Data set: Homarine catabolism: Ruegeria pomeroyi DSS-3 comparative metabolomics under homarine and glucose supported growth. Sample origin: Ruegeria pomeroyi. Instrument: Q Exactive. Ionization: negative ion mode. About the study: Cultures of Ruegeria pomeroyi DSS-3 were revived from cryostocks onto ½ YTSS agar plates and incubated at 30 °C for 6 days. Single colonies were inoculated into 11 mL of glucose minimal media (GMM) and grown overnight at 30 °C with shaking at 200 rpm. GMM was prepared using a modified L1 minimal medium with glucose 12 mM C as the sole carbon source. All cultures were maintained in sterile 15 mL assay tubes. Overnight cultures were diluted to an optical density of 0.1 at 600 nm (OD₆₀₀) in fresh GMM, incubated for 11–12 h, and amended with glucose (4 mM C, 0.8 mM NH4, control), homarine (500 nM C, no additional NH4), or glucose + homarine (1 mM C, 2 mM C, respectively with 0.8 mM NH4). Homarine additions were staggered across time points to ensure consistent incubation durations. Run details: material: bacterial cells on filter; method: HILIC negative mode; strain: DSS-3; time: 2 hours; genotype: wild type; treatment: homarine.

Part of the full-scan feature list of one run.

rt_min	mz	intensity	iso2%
17.30	102.0549	7.0e4	-
17.30	155.0583	4.4e4	-
17.31	156.0558	5.0e4	-
17.31	232.9243	4.6e4	-
17.31	151.0615	3.5e4	-
17.35	61.0165	7.8e4	-
17.36	61.0156	5.5e4	-
17.36	115.0025	3.5e4	-
17.38	280.9053	6.8e4	-
17.41	61.0257	6.2e4	-
17.43	154.0613	4.0e4	-
17.43	84.0272	3.5e4	-
17.43	177.0410	3.5e4	-
17.44	174.0666	5.2e4	-
17.47	176.9319	3.6e4	-
17.47	203.0934	3.5e4	-
17.49	76.9868	8.1e4	-
17.49	227.2014	3.9e4	-
17.49	104.0242	3.6e4	-
17.50	61.0028	7.0e4	-
17.50	133.0132	4.0e4	-
17.52	183.0669	5.4e4	-
17.52	230.1045	4.5e4	-
17.52	225.0037	4.5e4	-
17.54	147.0303	3.9e4	-
17.54	180.0773	3.8e4	-
17.58	272.9245	3.8e4	-
17.58	115.0290	3.4e4	-
17.62	61.0097	3.6e4	-
17.62	82.0479	3.5e4	-
17.65	205.0726	6.0e4	-
17.65	119.0603	4.9e4	-
17.65	196.0623	3.9e4	-
17.65	217.0727	3.6e4	-
17.66	133.0509	2.1e5	-
17.66	99.0187	1.5e5	-
17.66	161.0824	5.9e4	-
17.66	165.0773	5.7e4	-
17.66	225.0891	4.6e4	-
17.68	124.0505	2.4e5	-
17.68	121.0396	1.6e5	-
17.68	149.0459	1.5e5	-
17.68	76.9868	1.5e5	-
17.68	146.0350	1.1e5	-
17.68	161.0461	1.1e5	-
17.68	173.0460	1.1e5	-
17.68	123.0189	9.9e4	-
17.68	193.0725	5.7e4	-
17.68	92.0323	5.3e4	-
17.68	158.0463	5.0e4	-
17.68	151.0615	4.8e4	-
17.68	72.9918	4.7e4	-
17.68	159.0305	3.6e4	-
17.68	147.0303	3.4e4	-
17.69	146.0714	9.8e4	-
17.69	61.0359	8.3e4	-
17.69	200.0572	4.9e4	-
17.73	75.0075	3.3e5	-
17.73	61.0164	6.4e4	-
17.73	144.9745	5.1e4	-
17.76	103.0388	4.6e4	-
17.77	184.0622	5.0e4	-
17.77	135.0666	4.6e4	-
17.77	142.0400	3.8e4	-
17.79	216.0886	7.9e4	-
17.79	126.0298	4.5e4	-
17.79	188.0571	4.1e4	-
17.79	154.0613	3.9e4	-
17.81	131.0353	3.3e5	-
17.81	66.0085	3.2e5	-
17.81	107.0239	2.6e5	-
17.81	82.0398	2.4e5	-
17.81	65.9973	2.4e5	-
17.81	107.0432	2.3e5	-
17.81	108.0191	2.2e5	-
17.81	98.0235	2.2e5	-
17.81	125.0345	2.0e5	-
17.81	97.0395	1.8e5	-
17.81	177.0774	1.5e5	-
17.81	69.0081	1.3e5	-
17.81	90.0085	1.3e5	-
17.81	202.0729	1.2e5	-
17.81	160.0508	1.2e5	-
17.81	93.0082	1.2e5	-
17.81	76.0027	1.0e5	-
17.81	140.0456	1.0e5	-
17.81	173.0824	1.0e5	-
17.81	67.0289	9.7e4	-
17.81	113.0345	9.5e4	-
17.81	100.0392	9.5e4	-
17.81	116.0243	8.5e4	-
17.81	127.0502	8.4e4	-
17.81	134.0713	8.3e4	-
17.81	76.9868	8.2e4	-
17.81	94.0035	7.9e4	-
17.81	139.0503	7.7e4	-
17.81	160.0620	7.3e4	-
17.81	108.0555	7.2e4	-
17.81	104.0242	6.4e4	-
17.81	228.0887	6.3e4	-
17.81	174.0777	6.3e4	-
17.81	178.0615	6.1e4	-
17.81	176.0459	6.0e4	-
17.81	72.9919	5.9e4	-
17.81	98.0348	5.6e4	-
17.81	204.0886	5.5e4	-
17.81	179.0568	5.4e4	-
17.81	158.0463	4.9e4	-
17.81	141.0296	4.6e4	-
17.81	132.0193	4.2e4	-
17.81	200.0937	4.1e4	-
17.81	243.0999	3.7e4	-
17.81	123.0302	3.7e4	-
17.81	199.0619	3.6e4	-
17.81	94.0399	3.5e4	-
17.81	115.0502	3.5e4	-
17.82	158.0715	3.6e4	-
17.82	136.9485	3.5e4	-
17.84	235.1212	5.0e4	-
17.88	61.0160	5.1e4	-
17.88	174.9539	4.2e4	-
17.88	107.0371	3.9e4	-
17.90	228.9316	4.0e4	-
17.92	188.9388	3.5e4	-
17.93	146.0238	3.7e4	-
17.93	146.0544	3.3e4	-
17.95	96.9589	3.7e5	-
17.96	176.9319	4.2e4	-
17.96	165.0405	3.6e4	-
17.98	102.9875	4.6e4	-
18.03	143.0704	3.4e4	-
18.04	61.0163	6.3e4	-
18.06	115.0057	4.3e4	-
18.07	93.0333	1.5e5	-
18.07	108.0385	5.5e4	-
18.07	137.0458	5.1e4	-
18.07	82.0479	4.2e4	-
18.07	115.0025	3.4e4	-
18.07	84.0272	3.3e4	-
18.09	96.9762	1.4e5	-
18.09	298.9138	4.3e4	-
18.11	162.0299	3.4e4	-
18.14	61.0040	3.7e4	-
18.15	112.0141	3.7e4	-
18.15	329.0304	3.4e4	-
18.17	61.0141	5.9e4	-
18.17	188.9388	3.8e4	-
18.17	156.9388	3.7e4	-
18.19	61.0018	1.1e5	-
18.23	61.0266	4.0e4	-
18.25	132.0193	3.6e4	-
18.26	137.0458	4.1e4	-
18.30	85.0394	3.6e4	-
18.33	133.9841	3.9e4	-
18.34	61.0031	5.4e4	-
18.39	228.0695	3.4e4	-
18.41	129.0546	5.0e4	-
18.41	183.0669	4.6e4	-
18.42	61.0165	6.8e4	-
18.42	146.0238	4.3e4	-
18.42	200.0573	4.0e4	-
18.42	220.9358	3.6e4	-
18.44	76.0027	4.3e4	-
18.44	230.1044	4.3e4	-
18.44	128.0091	3.4e4	-
18.45	134.9597	3.7e4	-
18.47	226.8296	4.0e4	-
18.49	193.0724	4.7e4	-
18.50	146.0543	5.2e4	-
18.52	115.0057	4.1e4	-
18.52	227.2013	3.9e4	-
18.52	235.1211	3.6e4	-
18.53	102.9875	4.8e4	-
18.53	71.0126	4.1e4	-
18.55	61.0087	3.6e4	-
18.58	161.0824	4.2e4	-
18.60	157.0112	4.4e4	-
18.61	61.0168	6.3e4	-
18.61	61.0043	4.7e4	-
18.61	61.0260	3.9e4	-
18.61	61.0103	3.4e4	-
18.66	84.9895	5.4e4	-
18.68	61.0270	4.6e4	-
18.69	298.9138	3.4e4	-
18.72	122.0348	2.8e5	-
18.72	66.0085	1.7e5	-
18.72	183.0669	4.4e4	-
18.74	137.0459	5.0e4	-
18.74	104.0242	4.3e4	-
18.74	184.0622	4.2e4	-
18.74	147.0302	3.9e4	-
18.77	141.0659	3.4e4	-
18.79	76.0027	5.1e4	-
18.79	85.0394	3.6e4	-
18.79	84.0271	3.5e4	-
18.79	176.0459	3.4e4	-
18.80	61.0088	5.1e4	-
18.80	72.9918	3.5e4	-
18.83	283.6295	3.4e4	-
18.83	142.0401	3.3e4	-
18.88	61.0016	1.8e5	-
18.91	171.1018	4.6e4	-
18.91	134.9597	4.3e4	-
18.91	143.0704	3.6e4	-
18.93	226.8316	4.5e4	-
18.93	228.0696	4.2e4	-
18.94	107.0371	4.6e4	-
18.94	157.0113	3.8e4	-
18.98	61.0161	6.0e4	-
18.98	61.0135	4.6e4	-
19.01	90.0085	1.4e5	-
19.01	146.0544	6.4e4	-
19.01	225.0891	6.1e4	-
19.01	180.0772	5.0e4	-
19.01	112.0140	4.7e4	-
19.01	176.0571	4.2e4	-
19.01	162.0300	4.1e4	-
19.01	177.0411	4.1e4	-
19.01	203.0567	3.5e4	-
19.02	228.0887	6.0e4	-
19.02	141.0659	3.6e4	-
19.02	61.0270	3.5e4	-
19.02	215.0685	3.5e4	-
19.04	126.0298	5.2e4	-
19.04	92.0323	5.0e4	-
19.04	200.0937	4.9e4	-
19.05	84.0271	4.8e4	-
19.05	134.9808	4.5e4	-
19.05	158.0351	4.2e4	-
19.05	194.9054	3.5e4	-
19.07	206.9520	4.2e4	-
19.09	61.0019	1.1e5	-
19.09	205.0726	5.8e4	-
19.12	61.0034	5.1e4	-
19.13	61.0262	4.2e4	-
19.13	141.0295	3.8e4	-
19.13	211.0733	3.5e4	-
19.15	214.0813	1.1e5	-
19.15	147.0302	5.2e4	-
19.15	149.0540	5.0e4	-
19.15	142.0400	4.2e4	-
19.15	85.0394	3.8e4	-
19.17	235.1211	3.7e4	-
19.18	66.0085	2.0e5	-
19.18	121.0396	1.7e5	-
19.18	173.0824	1.0e5	-
19.18	138.0299	9.1e4	-
19.18	98.0348	7.6e4	-
19.18	135.0302	7.2e4	-
19.18	110.0236	6.3e4	-
19.18	135.0189	5.9e4	-
19.18	104.0242	5.9e4	-
19.18	135.0666	5.6e4	-
19.18	137.0540	5.0e4	-
19.18	217.0726	3.8e4	-
19.18	199.0620	3.7e4	-
19.18	94.0399	3.5e4	-
19.18	207.0883	3.5e4	-
19.18	243.0999	3.4e4	-
19.20	125.0345	1.7e5	-
19.20	191.0932	5.3e4	-
19.20	174.0777	5.0e4	-
19.20	156.0558	3.9e4	-
19.20	219.0884	3.6e4	-
19.23	204.0887	5.1e4	-
19.23	115.0138	4.2e4	-
19.25	198.9539	9.8e4	-
19.25	188.9537	4.0e4	-
19.28	220.9358	4.1e4	-
19.28	276.9319	4.0e4	-
19.28	176.0821	3.9e4	-
19.29	61.0082	3.6e4	-
19.31	298.9136	4.7e4	-
19.32	98.9478	9.5e4	-
19.32	107.0371	4.6e4	-
19.32	238.9484	4.2e4	-
19.32	144.9745	3.5e4	-
19.34	94.0034	6.1e4	-
19.34	226.0732	3.4e4	-
19.36	258.9211	6.7e4	-
19.39	157.0863	3.4e4	-
19.40	203.0934	6.2e4	-
19.40	200.0937	4.9e4	-
19.40	61.0084	3.7e4	-
19.40	115.0057	3.4e4	-
19.44	142.0401	4.4e4	-
19.45	61.0179	5.6e4	-
19.48	112.0141	3.8e4	-
19.50	115.0138	4.2e4	-
19.50	115.0501	4.0e4	-
19.50	144.9745	3.9e4	-
19.50	229.0842	3.8e4	-
19.50	93.0446	3.7e4	-
19.51	88.0028	1.6e5	-
19.51	61.0085	7.2e4	-
19.53	61.0263	5.4e4	-
19.55	206.9520	3.6e4	-
19.58	174.0777	5.1e4	-
19.58	298.9136	4.1e4	-
19.59	203.0569	5.0e4	-
19.59	176.0459	4.9e4	-
19.59	196.0622	4.5e4	-
19.59	214.9332	4.4e4	-
19.59	230.1045	4.4e4	-
19.59	158.0352	4.2e4	-
19.59	92.0323	3.5e4	-
19.61	99.0552	3.5e4	-
19.67	142.0401	4.2e4	-
19.69	177.0411	4.0e4	-
19.71	227.2012	3.9e4	-
19.72	61.0153	5.0e4	-
19.72	144.9745	3.6e4	-
19.72	143.0705	3.3e4	-
19.74	61.0359	9.2e4	-
19.74	235.1212	3.4e4	-
19.75	214.0804	1.1e5	-
19.75	61.0142	4.8e4	-
19.77	71.0126	3.9e4	-
19.80	141.0295	4.4e4	-
19.82	117.0910	5.5e4	-
19.82	226.8210	3.4e4	-
19.85	104.0242	4.4e4	-
19.86	61.0089	5.3e4	-
19.86	61.0261	5.2e4	-
19.86	134.9597	4.0e4	-
19.88	123.9010	5.3e4	-
19.89	115.0025	3.8e4	-
19.91	200.0573	5.4e4	-
19.91	183.0670	4.7e4	-
19.91	168.0406	4.4e4	-
19.91	199.0732	3.6e4	-
19.91	99.0552	3.4e4	-
19.93	159.0303	6.7e4	-
19.93	61.0269	5.3e4	-
19.93	156.0559	4.7e4	-
19.93	61.0162	3.6e4	-
19.94	214.9332	4.4e4	-
19.94	61.0090	3.4e4	-
19.99	61.0025	7.6e4	-
19.99	200.0938	4.4e4	-
19.99	141.0663	3.4e4	-
20.01	206.9519	4.1e4	-
20.01	92.0323	3.9e4	-
20.04	103.0388	3.5e4	-
20.04	117.0447	3.4e4	-
20.05	203.0933	4.7e4	-
20.05	149.0539	4.4e4	-
20.10	100.9449	3.8e4	-
20.12	76.9901	1.1e5	-
20.12	144.9745	5.1e4	-
20.12	283.6374	4.2e4	-
20.12	82.9597	3.5e4	-
20.12	214.9333	3.4e4	-
20.13	96.9762	1.3e5	-
20.13	165.0405	4.8e4	-
20.13	221.1544	3.8e4	-
20.13	96.9836	3.5e4	-
20.15	173.9567	3.5e4	-
20.16	226.8239	4.7e4	-
20.16	204.0886	4.6e4	-
20.16	112.0029	3.8e4	-
20.18	61.0020	1.8e5	-
20.18	127.0138	4.7e4	-
20.18	166.9565	4.6e4	-
20.18	235.1214	4.5e4	-
20.18	102.9875	4.4e4	-
20.20	61.0165	8.4e4	-
20.20	95.0602	3.5e4	-
20.21	180.0772	5.4e4	-
20.21	200.0573	5.0e4	-
20.21	146.0543	4.8e4	-
20.21	94.0399	4.5e4	-
20.23	61.0360	1.1e5	-
20.23	61.0271	4.9e4	-
20.23	157.0113	4.9e4	-
20.24	214.0803	1.2e5	-
20.24	199.1699	5.7e4	-
20.26	238.9484	4.1e4	-
20.27	130.0400	3.3e5	-
20.27	90.0085	2.0e5	-
20.27	210.0590	1.4e5	-
20.27	146.0714	1.3e5	-
20.27	61.0170	1.2e5	-
20.27	116.0243	1.2e5	-
20.27	207.0884	5.5e4	-
20.27	225.0891	5.5e4	-
20.27	162.0301	5.5e4	-
20.27	143.0352	4.6e4	-
20.27	199.0619	4.6e4	-
20.29	61.0142	6.0e4	-
20.29	171.1382	5.8e4	-
20.29	128.0090	3.5e4	-
20.30	66.0085	3.8e5	-
20.30	108.0192	2.5e5	-
20.30	137.0459	8.4e4	-
20.30	161.0824	8.0e4	-
20.30	72.9919	7.2e4	-
20.30	151.0616	6.3e4	-
20.30	132.0193	5.6e4	-
20.30	115.0138	5.5e4	-
